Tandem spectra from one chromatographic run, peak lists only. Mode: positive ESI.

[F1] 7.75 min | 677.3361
strong (>30%): 677.3394
medium (5-30%): 133.0882 674.4338 674.7654
weak (<5%): 123.0404 137.0966 195.0981 674.0987 675.0901 675.4273

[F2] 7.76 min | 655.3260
strong (>30%): 655.3264
medium (5-30%): 89.0599
weak (<5%): 137.0553 179.1161 235.1299 293.1499 321.1711 327.1417 369.2029 653.3786

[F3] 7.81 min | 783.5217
strong (>30%): 783.5244
medium (5-30%): 181.0827 209.0810 339.1408 781.5165
weak (<5%): 184.0757 295.1500 395.2063

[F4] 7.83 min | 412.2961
strong (>30%): 376.3174
medium (5-30%): 82.9454 123.0391 209.0778 223.0942 237.1099 295.1979 313.2058 331.2165 377.3212

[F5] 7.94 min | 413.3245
strong (>30%): 413.3233
medium (5-30%): 209.0776 217.0937 223.0967 237.1153 376.3138
weak (<5%): 123.0407 123.0806 165.0474 313.2060

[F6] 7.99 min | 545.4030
strong (>30%): 545.4043
weak (<5%): 123.0432

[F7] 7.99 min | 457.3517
strong (>30%): 457.3526
medium (5-30%): 123.0400 165.0535 177.0880 209.0758 223.0981 237.1097
weak (<5%): 163.0743 211.0907 281.1368

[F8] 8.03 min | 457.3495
strong (>30%): 457.3499
medium (5-30%): 123.0416 137.0562 165.0498 195.0978 197.0776 251.1219 325.1637
weak (<5%): 179.0658 267.1137

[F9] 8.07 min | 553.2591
strong (>30%): 553.2563
medium (5-30%): 89.0597 181.0827 295.1501 419.1836 550.6285
weak (<5%): 123.0401 209.0792 338.8948 550.3440

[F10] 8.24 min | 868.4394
strong (>30%): 868.4408
medium (5-30%): 179.0706 181.0839 197.0751 267.1227 471.2303

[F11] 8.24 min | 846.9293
strong (>30%): 846.9258
medium (5-30%): 133.0870
weak (<5%): 89.0602 123.0408 207.1029 223.0936 255.1206 409.2247

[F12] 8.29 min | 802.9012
strong (>30%): 802.9012
medium (5-30%): 89.0592 123.0408 133.0858 209.0763 237.1108 255.1199 369.1879 475.2609 800.5098

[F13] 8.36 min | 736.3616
strong (>30%): 736.3585
medium (5-30%): 123.0434 137.0578 209.0796 237.1065 251.1280 254.8268 309.1783 732.8075 733.5197

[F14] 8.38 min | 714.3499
strong (>30%): 714.3491
medium (5-30%): 181.0842 195.0978 237.1087 251.1236 425.2275 711.3723
weak (<5%): 137.0534 297.1306 367.1644

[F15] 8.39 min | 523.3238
strong (>30%): 521.3100 523.3243
medium (5-30%): 123.0414 123.0781 179.1079 211.0949 221.1120 237.1088 303.1155 467.2599

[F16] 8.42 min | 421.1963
strong (>30%): 421.1968
medium (5-30%): 123.0417 251.0931 251.1189
weak (<5%): 80.9503 165.0485 207.0635 237.1085 257.1589 405.1577

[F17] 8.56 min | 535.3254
strong (>30%): 535.3224
medium (5-30%): 123.0802 137.0579 209.0767 219.1037 237.1077 251.1266 282.2789 479.2607 533.3804

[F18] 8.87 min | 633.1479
strong (>30%): 633.1491
medium (5-30%): 197.0792 329.1539
weak (<5%): 123.0397 181.0804 237.1115 321.1279 335.1474 351.1778 631.3914

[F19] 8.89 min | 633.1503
strong (>30%): 633.1501
medium (5-30%): 329.1591 357.0685
weak (<5%): 123.0400 137.0579 197.0755 211.0939 225.0586 355.0667 356.0679

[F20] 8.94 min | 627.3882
strong (>30%): 624.0334 625.3735 627.3868
medium (5-30%): 123.0417 203.0698 237.1086 295.1549 305.1375 323.1522 355.0679

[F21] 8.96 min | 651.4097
strong (>30%): 649.3919 651.4092
medium (5-30%): 595.3452
weak (<5%): 123.0395 197.0785 237.1062 279.1590 323.1449 593.3243 596.3439

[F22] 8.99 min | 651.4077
strong (>30%): 649.3923 651.4081
medium (5-30%): 595.3453
weak (<5%): 279.1568 295.1584 323.1427 593.3306 596.3445

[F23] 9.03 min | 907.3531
strong (>30%): 907.3521
weak (<5%): 137.0605 195.0967 197.0737 209.0824 311.1415 325.1566 369.1632 587.5505 651.4044

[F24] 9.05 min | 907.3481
strong (>30%): 907.3521
weak (<5%): 137.0537 207.1027 237.1118 239.0876 335.1823 483.2465 506.9184 587.5452

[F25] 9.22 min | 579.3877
strong (>30%): 577.3702 579.3867
medium (5-30%): 237.1096 465.2396 467.2658
weak (<5%): 123.0405 165.0542 197.0793 295.1520 323.1450

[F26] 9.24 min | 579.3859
strong (>30%): 577.3710 579.3875
medium (5-30%): 123.0413 295.1546 465.2423 467.2561 521.3058
weak (<5%): 193.0822 237.1098 323.1453

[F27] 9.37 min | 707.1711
strong (>30%): 707.1695
weak (<5%): 123.0424 137.0551 195.1022 197.0765 209.0777 237.1130 295.1482 357.0759 369.1863

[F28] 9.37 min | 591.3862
strong (>30%): 588.5526 591.3879
medium (5-30%): 123.0427 181.0849 237.1107 479.2616 480.2642 535.3138 589.4479 589.5552

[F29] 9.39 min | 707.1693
strong (>30%): 707.1694
weak (<5%): 123.0421 137.0578 181.0838 237.1097 295.1531 299.0626 301.0603 356.0721 357.0682

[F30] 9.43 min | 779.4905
strong (>30%): 777.4762 779.4930
weak (<5%): 195.0994 441.2985 721.4052 722.4172 723.4313

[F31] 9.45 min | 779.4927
strong (>30%): 779.4920
medium (5-30%): 777.4769
weak (<5%): 123.0416 184.8903 197.0798 721.4108 723.4309 724.4440

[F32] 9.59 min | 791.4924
strong (>30%): 791.4927
weak (<5%): 123.0413 181.0829 197.0816 209.0845 237.1102 255.1231 369.1902 679.3610 735.4277

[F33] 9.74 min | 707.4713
strong (>30%): 705.4547 707.4707
medium (5-30%): 123.0414 177.0893 195.1001 209.0810 237.1104 295.1529 323.1513 343.1742

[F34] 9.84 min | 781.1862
strong (>30%): 781.1879
medium (5-30%): 223.0948 299.0605
weak (<5%): 123.0423 137.0575 181.0845 197.0778 237.1120 339.1463 357.0681

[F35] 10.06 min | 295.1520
strong (>30%): 179.0679 237.1112
medium (5-30%): 123.0400 180.0719 195.0996 235.0926 236.0945 238.1134 293.1370 295.1504

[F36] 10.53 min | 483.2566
strong (>30%): 123.0425 181.0833 235.1293 237.1091 251.1254 295.1498 351.1748 481.2704
medium (5-30%): 179.0678 197.0782

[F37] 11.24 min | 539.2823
strong (>30%): 282.2797
medium (5-30%): 123.0402 223.0943 237.1100 281.2955 283.2838 295.1505 299.3052
weak (<5%): 195.0992 537.2679

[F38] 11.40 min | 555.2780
strong (>30%): 123.0417 179.0665 181.0824 195.0994 197.0785 209.0796 237.1085 251.1246 295.1521 553.2940

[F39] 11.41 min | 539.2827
strong (>30%): 282.2803
medium (5-30%): 123.0412 181.0821 195.1001 237.1111 281.2976 283.2828 295.1529 299.3076 539.2861

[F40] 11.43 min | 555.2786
strong (>30%): 123.0422 137.0565 179.0655 181.0832 193.0836 195.0983 237.1101 311.1446 553.2990 555.2761

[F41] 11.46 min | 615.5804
strong (>30%): 615.5795
medium (5-30%): 123.0415 137.0560 181.0829 195.0991 197.0781 237.1095 295.1564 311.1488 329.1580

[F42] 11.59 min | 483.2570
strong (>30%): 123.0408 179.0679 181.0834 195.0993 209.0790 237.1094 295.1530
medium (5-30%): 137.0563 293.1366 481.2526

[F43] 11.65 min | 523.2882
strong (>30%): 123.0408 179.0660 181.0831 193.0834 235.1301 237.1095 295.1503 521.2744 521.3144 523.2831

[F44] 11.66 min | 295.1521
strong (>30%): 179.0679 237.1096
medium (5-30%): 90.9768 123.0424 158.9623 195.0970 235.0946 238.1120 293.1375 295.1536

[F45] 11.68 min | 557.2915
strong (>30%): 123.0407 158.9647 181.0844 195.0982 197.0795 209.0782 237.1085 295.1506 311.1465 557.2938

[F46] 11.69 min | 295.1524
strong (>30%): 179.0685 195.0984 235.0936 237.1091
medium (5-30%): 90.9761 158.9632 180.0735 238.1106 293.1371 295.1521

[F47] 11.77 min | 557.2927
strong (>30%): 123.0415 137.0572 181.0828 193.0826 195.0987 197.0793 209.0781 237.1114 251.1238 295.1523

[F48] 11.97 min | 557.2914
strong (>30%): 123.0417 181.0856 193.0836 195.1018 197.0782 235.1317 237.1083 251.1241 295.1525 311.1459

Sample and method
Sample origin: Ceratotherium simum simum
Mass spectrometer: maXis
Preparation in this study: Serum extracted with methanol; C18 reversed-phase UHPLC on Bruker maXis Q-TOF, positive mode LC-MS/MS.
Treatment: digested
Extract: methanol
Material: serum
Data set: SD Zoo - Rhino serum - 2020
